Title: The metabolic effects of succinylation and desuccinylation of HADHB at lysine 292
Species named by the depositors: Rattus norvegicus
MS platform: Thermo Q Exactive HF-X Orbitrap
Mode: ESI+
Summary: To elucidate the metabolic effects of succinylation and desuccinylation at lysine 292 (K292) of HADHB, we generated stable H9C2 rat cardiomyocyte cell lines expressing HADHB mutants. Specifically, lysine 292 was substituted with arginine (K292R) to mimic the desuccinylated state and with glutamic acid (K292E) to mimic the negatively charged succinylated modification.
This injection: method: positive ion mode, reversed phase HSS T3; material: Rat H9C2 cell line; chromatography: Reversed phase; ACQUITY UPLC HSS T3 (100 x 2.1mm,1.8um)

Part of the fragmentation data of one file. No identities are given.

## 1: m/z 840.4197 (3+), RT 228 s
strong (20-100%): 173.1283, 183.1491, 186.0869, 186.1222, 195.1118, 197.1285, 201.1251, 213.0852, 226.1558, 227.1044, 235.1181, 237.1354, 240.1350, 301.0442.

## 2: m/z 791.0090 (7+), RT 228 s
strong (20-100%): 502.2104, 543.3065, 645.2974, 651.8044, 712.3696, 714.3126, 897.4544, 962.5592, 1302.6190, 2389.3735.

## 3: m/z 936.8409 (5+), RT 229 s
strong (20-100%): 324.1456, 342.1540, 358.1725, 359.1788, 373.1898, 426.2126, 444.2299, 520.2493, 543.2928, 646.3016, 707.3547, 745.3980, 756.3755, 1147.5601.

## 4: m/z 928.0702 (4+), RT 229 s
strong (20-100%): 254.1505, 270.1100, 285.1345, 301.0106, 301.0498, 309.1615, 311.1728, 470.2247, 684.3433, 806.3558, 1059.4971, 2009.1783, 2926.0137, 3443.8770.

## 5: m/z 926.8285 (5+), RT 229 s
strong (20-100%): 426.1937, 460.4196, 603.3126, 651.3223, 698.3535, 826.4114, 1140.5398, 1281.1361, 2953.3896, 3100.8379, 4088.2124.

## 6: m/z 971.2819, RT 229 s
strong (20-100%): 426.1465, 426.2031, 501.1850, 507.1765, 572.2122, 643.2435, 901.3635, 955.4815.

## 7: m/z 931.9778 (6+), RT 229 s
strong (20-100%): 426.2127, 444.2289, 501.3000, 543.2934, 608.3107, 707.1176, 707.3552, 745.3791, 755.8896, 756.1356, 756.3973, 756.6390, 796.3598, 858.4599.

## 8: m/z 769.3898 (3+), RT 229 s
strong (20-100%): 159.0774, 169.0966, 171.1138, 183.1491, 185.0935, 187.0716, 199.1072, 200.1397, 213.0883, 226.1193, 226.1558, 227.1007, 284.1233, 300.1546.

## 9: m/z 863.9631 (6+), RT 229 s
strong (20-100%): 382.2036, 550.2790, 589.2923, 663.3162, 747.3462, 882.4354, 895.4662, 931.9861, 932.4750, 1015.5266, 1117.5715, 1192.5333, 1273.8328, 1336.1592.

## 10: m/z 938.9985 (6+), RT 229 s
strong (20-100%): 426.2126, 444.2299, 543.2928, 550.2928, 553.2564, 694.3294, 756.1300, 797.3615, 900.4345, 978.4623, 1066.5288, 1086.5486, 1145.5596, 1286.6672.

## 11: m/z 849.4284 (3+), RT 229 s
strong (20-100%): 183.1491, 186.0869, 186.1223, 187.0718, 195.1118, 197.1290, 199.1072, 201.1220, 213.0885, 226.1193, 226.1558, 227.1009, 235.1184, 301.0218.

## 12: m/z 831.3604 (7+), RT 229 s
strong (20-100%): 480.1880, 554.2776, 614.9644, 779.4213, 844.2148, 858.4536, 1121.5527, 3443.6599.
